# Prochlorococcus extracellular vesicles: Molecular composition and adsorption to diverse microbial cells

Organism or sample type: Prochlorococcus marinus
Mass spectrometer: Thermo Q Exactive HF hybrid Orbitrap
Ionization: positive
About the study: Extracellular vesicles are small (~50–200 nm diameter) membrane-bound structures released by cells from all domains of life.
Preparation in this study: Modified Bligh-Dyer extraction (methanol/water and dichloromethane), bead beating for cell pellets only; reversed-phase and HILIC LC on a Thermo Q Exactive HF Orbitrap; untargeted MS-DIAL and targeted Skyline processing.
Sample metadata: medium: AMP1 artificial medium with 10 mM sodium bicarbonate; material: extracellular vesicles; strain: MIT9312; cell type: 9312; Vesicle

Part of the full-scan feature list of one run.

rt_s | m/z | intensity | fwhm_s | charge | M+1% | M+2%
1413 | 359.896 | 4.4e5 | 23 | - | - | -
1413 | 422.871 | 4.1e5 | 5 | - | - | -
1413 | 849.223 | 3.7e5 | 13 | - | - | -
1413 | 224.014 | 3.6e5 | 12 | - | - | -
1413 | 787.800 | 3.6e5 | 4 | - | - | -
1413 | 554.852 | 2.8e5 | 21 | - | - | -
1413 | 189.025 | 2.5e5 | 15 | - | - | -
1413 | 756.800 | 1.4e5 | 5 | - | - | -
1413 | 796.772 | 1.4e5 | 9 | - | - | -
1414 | 874.304 | 6.6e5 | 21 | - | - | -
1414 | 832.814 | 4.8e5 | 12 | - | - | -
1414 | 739.313 | 4.8e5 | 21 | - | - | -
1414 | 706.340 | 3.8e5 | 15 | 2 | 83 | -
1414 | 581.838 | 3.2e5 | 16 | - | - | -
1414 | 719.305 | 2.9e5 | 4 | - | - | -
1414 | 871.204 | 1.3e5 | 13 | - | - | -
1414 | 576.296 | 1.2e5 | 5 | - | - | -
1415 | 660.782 | 6.6e5 | 57 | - | - | -
1415 | 645.811 | 6.5e5 | 13 | - | - | -
1415 | 896.286 | 6.0e5 | 20 | - | - | -
1415 | 770.814 | 4.7e5 | 12 | - | - | -
1415 | 129.332 | 4.2e5 | 18 | - | - | -
1415 | 355.899 | 3.2e5 | 11 | - | - | -
1415 | 277.098 | 2.7e5 | 18 | - | - | -
1415 | 210.976 | 2.6e5 | 21 | - | - | -
1415 | 679.774 | 1.5e5 | 24 | - | - | -
1416 | 421.870 | 6.4e5 | 59 | - | - | -
1416 | 806.728 | 6.3e5 | 15 | - | - | -
1416 | 780.836 | 5.8e5 | 38 | - | - | -
1416 | 726.762 | 4.9e5 | 16 | - | - | -
1416 | 213.939 | 3.0e5 | 11 | - | - | -
1416 | 712.759 | 2.5e5 | 11 | - | - | -
1416 | 606.796 | 1.3e5 | 10 | - | - | -
1417 | 827.240 | 5.3e5 | 13 | - | - | -
1417 | 444.905 | 4.4e5 | 8 | - | - | -
1417 | 697.321 | 4.3e5 | 10 | - | - | -
1417 | 700.799 | 4.1e5 | 34 | - | - | -
1417 | 761.294 | 4.0e5 | 12 | - | - | -
1417 | 675.840 | 2.9e5 | 11 | - | - | -
1417 | 677.313 | 2.9e5 | 13 | - | - | -
1417 | 701.266 | 2.6e5 | 9 | - | - | -
1417 | 166.064 | 1.5e5 | 10 | - | - | -
1417 | 762.833 | 1.3e5 | 8 | - | - | -
1418 | 716.733 | 5.0e5 | 10 | - | - | -
1418 | 224.011 | 3.8e5 | 16 | - | - | -
1418 | 722.779 | 3.2e5 | 8 | - | - | -
1418 | 190.954 | 2.8e5 | 4 | - | - | -
1418 | 106.040 | 1.6e5 | 14 | - | - | -
1419 | 781.304 | 6.3e5 | 15 | - | - | -
1419 | 728.322 | 6.1e5 | 6 | - | - | -
1419 | 510.888 | 4.6e5 | 16 | - | - | -
1419 | 616.815 | 3.9e5 | 18 | - | - | -
1419 | 844.306 | 3.4e5 | 3 | - | - | -
1419 | 638.834 | 3.4e5 | 12 | - | - | -
1419 | 356.900 | 3.2e5 | 15 | - | - | -
1419 | 784.815 | 3.1e5 | 8 | - | - | -
1419 | 744.761 | 2.8e5 | 25 | - | - | -
1419 | 664.349 | 2.7e5 | 3 | - | - | -
1419 | 111.092 | 1.4e5 | 5 | - | - | -
1419 | 732.260 | 1.1e5 | 5 | - | - | -
1419 | 386.887 | 5.5e5 | 52 | - | - | -
1419 | 510.851 | 4.1e5 | 19 | - | - | -
1419 | 750.304 | 4.0e5 | 6 | - | - | -
1419 | 364.905 | 3.9e5 | 8 | - | - | -
1419 | 210.943 | 3.9e5 | 18 | - | - | -
1419 | 659.276 | 3.1e5 | 20 | - | - | -
1419 | 847.250 | 2.8e5 | 15 | - | - | -
1419 | 762.799 | 1.6e5 | 12 | - | - | -
1420 | 90.977 | 6.0e5 | 40 | - | - | -
1420 | 814.277 | 4.1e5 | 13 | - | - | -
1420 | 130.969 | 2.7e5 | 13 | - | - | -
1421 | 656.834 | 6.2e5 | 68 | - | - | -
1421 | 541.819 | 6.1e5 | 13 | - | - | -
1421 | 825.268 | 3.1e5 | 10 | - | - | -
1421 | 163.033 | 2.3e5 | 10 | - | - | -
1421 | 123.053 | 1.5e5 | 8 | - | - | -
1422 | 623.829 | 6.3e5 | 24 | - | - | -
1422 | 836.258 | 2.7e5 | 26 | - | - | -
1423 | 82.027 | 3.9e5 | 29 | - | - | -
1423 | 532.833 | 3.8e5 | 13 | - | - | -
1423 | 129.004 | 2.2e5 | 11 | - | - | -
1423 | 528.851 | 2.1e5 | 18 | - | - | -
1424 | 784.782 | 1.3e5 | 10 | - | - | -
1425 | 280.923 | 4.7e5 | 54 | - | - | -
1425 | 693.817 | 3.5e5 | 5 | - | - | -
1425 | 462.878 | 3.1e5 | 18 | - | - | -
1425 | 572.808 | 3.1e5 | 8 | - | - | -
1425 | 606.294 | 2.8e5 | 21 | - | - | -
1426 | 699.769 | 5.3e5 | 45 | - | - | -
1426 | 575.293 | 5.2e5 | 39 | - | - | -
1426 | 583.811 | 4.9e5 | 4 | - | - | -
1426 | 686.758 | 4.5e5 | 11 | - | - | -
1426 | 792.796 | 2.8e5 | 11 | - | - | -
1426 | 876.777 | 1.4e5 | 4 | - | - | -
1426 | 357.908 | 1.4e5 | 10 | - | - | -
1427 | 448.849 | 6.3e5 | 47 | - | - | -
1427 | 315.937 | 4.0e5 | 20 | - | - | -
1427 | 686.331 | 3.7e5 | 6 | - | - | -
1427 | 292.921 | 2.7e5 | 11 | - | - | -
1427 | 132.003 | 1.4e5 | 11 | - | - | -
1428 | 824.802 | 3.0e5 | 9 | - | - | -
1428 | 740.816 | 3.8e5 | 15 | - | - | -
1428 | 898.697 | 2.5e5 | 7 | - | - | -
1428 | 737.782 | 1.5e5 | 9 | - | - | -
1429 | 532.870 | 4.7e5 | 21 | - | - | -
1429 | 748.832 | 3.3e5 | 24 | - | - | -
1429 | 364.906 | 2.8e5 | 11 | - | - | -
1430 | 739.744 | 3.4e5 | 20 | - | - | -
1431 | 356.913 | 3.3e5 | 29 | - | - | -
1431 | 640.835 | 3.1e5 | 8 | - | - | -
1432 | 332.901 | 3.2e5 | 4 | - | - | -
1432 | 356.900 | 1.6e5 | 8 | - | - | -
1433 | 682.826 | 5.7e5 | 22 | - | - | -
1434 | 803.726 | 6.3e5 | 19 | - | - | -
1435 | 779.770 | 4.5e5 | 10 | - | - | -
1435 | 867.698 | 4.0e5 | 9 | - | - | -
1435 | 885.736 | 4.0e5 | 5 | - | - | -
1435 | 818.789 | 3.8e5 | 23 | - | - | -
1435 | 820.789 | 3.5e5 | 9 | - | - | -
1436 | 825.708 | 3.8e5 | 7 | - | - | -
1436 | 891.751 | 2.7e5 | 5 | - | - | -
1436 | 315.937 | 2.6e5 | 16 | - | - | -
1436 | 684.798 | 6.7e5 | 6 | - | - | -
1436 | 812.743 | 5.7e5 | 14 | - | - | -
1436 | 767.309 | 5.1e5 | 14 | - | - | -
1436 | 610.805 | 4.4e5 | 20 | - | - | -
1436 | 790.762 | 4.2e5 | 9 | - | - | -
1436 | 778.300 | 3.6e5 | 7 | - | - | -
1437 | 883.762 | 6.7e5 | 18 | - | - | -
1437 | 863.754 | 5.5e5 | 16 | - | - | -
1437 | 716.736 | 5.4e5 | 19 | - | - | -
1437 | 717.772 | 4.7e5 | 18 | - | - | -
1437 | 196.941 | 4.5e5 | 38 | - | - | -
1437 | 633.776 | 2.8e5 | 13 | - | - | -
1437 | 627.842 | 1.5e5 | 7 | - | - | -
1438 | 128.576 | 4.9e5 | 17 | - | - | -
1438 | 129.332 | 4.7e5 | 28 | - | - | -
1438 | 481.860 | 3.1e5 | 8 | - | - | -
1439 | 251.944 | 5.9e5 | 18 | - | - | -
1439 | 862.283 | 4.3e5 | 17 | - | - | -
1439 | 628.808 | 2.6e5 | 12 | - | - | -
1440 | 821.763 | 6.5e5 | 13 | - | - | -
1440 | 693.817 | 6.3e5 | 20 | - | - | -
1440 | 852.762 | 6.1e5 | 20 | - | - | -
1440 | 757.789 | 6.1e5 | 17 | - | - | -
1440 | 856.708 | 6.0e5 | 26 | - | - | -
1440 | 823.736 | 5.5e5 | 23 | - | - | -
1440 | 317.916 | 5.0e5 | 19 | - | - | -
1440 | 864.694 | 4.8e5 | 15 | - | - | -
1440 | 809.300 | 4.7e5 | 16 | 2 | 97 | -
1440 | 761.734 | 4.6e5 | 25 | - | - | -
1440 | 706.780 | 4.6e5 | 23 | - | - | -
1440 | 759.762 | 3.9e5 | 10 | - | - | -
1440 | 695.789 | 3.6e5 | 14 | - | - | -
1440 | 796.774 | 3.5e5 | 14 | - | - | -
1440 | 878.690 | 3.0e5 | 4 | - | - | -
1440 | 211.952 | 2.8e5 | 11 | - | - | -
1440 | 699.769 | 2.8e5 | 10 | - | - | -
1440 | 739.313 | 2.7e5 | 8 | - | - | -
1440 | 554.851 | 2.4e5 | 8 | - | - | -
1440 | 858.686 | 1.5e5 | 7 | - | - | -
1441 | 799.781 | 6.7e5 | 21 | - | - | -
1441 | 704.807 | 5.2e5 | 20 | - | - | -
1441 | 843.746 | 4.8e5 | 21 | - | - | -
1441 | 893.781 | 4.6e5 | 4 | - | - | -
1441 | 851.291 | 4.5e5 | 19 | 2 | 96 | -
1441 | 853.702 | 3.9e5 | 14 | - | - | -
1441 | 613.779 | 3.8e5 | 7 | - | - | -
1441 | 865.727 | 3.4e5 | 17 | - | - | -
1441 | 675.781 | 3.2e5 | 10 | - | - | -
1441 | 886.675 | 3.2e5 | 9 | - | - | -
1441 | 807.767 | 2.9e5 | 13 | - | - | -
1441 | 868.733 | 2.8e5 | 12 | - | - | -
1443 | 715.799 | 5.7e5 | 13 | - | - | -
1443 | 651.825 | 5.6e5 | 6 | - | - | -
1443 | 666.762 | 5.5e5 | 16 | - | - | -
1443 | 224.012 | 3.5e5 | 17 | - | - | -
1444 | 801.753 | 4.6e5 | 24 | - | - | -
1444 | 750.743 | 3.6e5 | 9 | - | - | -
1444 | 867.698 | 3.4e5 | 8 | - | - | -
1444 | 671.835 | 4.2e5 | 11 | - | - | -
1444 | 886.801 | 2.7e5 | 10 | - | - | -
1445 | 893.282 | 4.7e5 | 16 | - | - | -
1445 | 662.816 | 4.2e5 | 14 | - | - | -
1445 | 772.726 | 4.0e5 | 19 | - | - | -
1445 | 805.796 | 3.3e5 | 16 | - | - | -
1445 | 721.813 | 2.8e5 | 6 | - | - | -
1445 | 416.877 | 2.4e5 | 7 | - | - | -
1446 | 894.755 | 5.1e5 | 22 | - | - | -
1446 | 737.781 | 4.6e5 | 15 | - | - | -
1446 | 876.720 | 3.4e5 | 11 | - | - | -
1446 | 570.806 | 3.3e5 | 8 | - | - | -
1446 | 671.806 | 3.3e5 | 14 | - | - | -
1446 | 849.758 | 3.3e5 | 13 | - | - | -
1446 | 861.738 | 2.9e5 | 5 | - | - | -
1447 | 768.780 | 5.6e5 | 21 | - | - | -
1447 | 711.826 | 4.6e5 | 20 | - | - | -
1447 | 522.841 | 3.8e5 | 6 | - | - | -
1447 | 759.764 | 3.7e5 | 6 | - | - | -
1448 | 542.806 | 5.7e5 | 18 | - | - | -
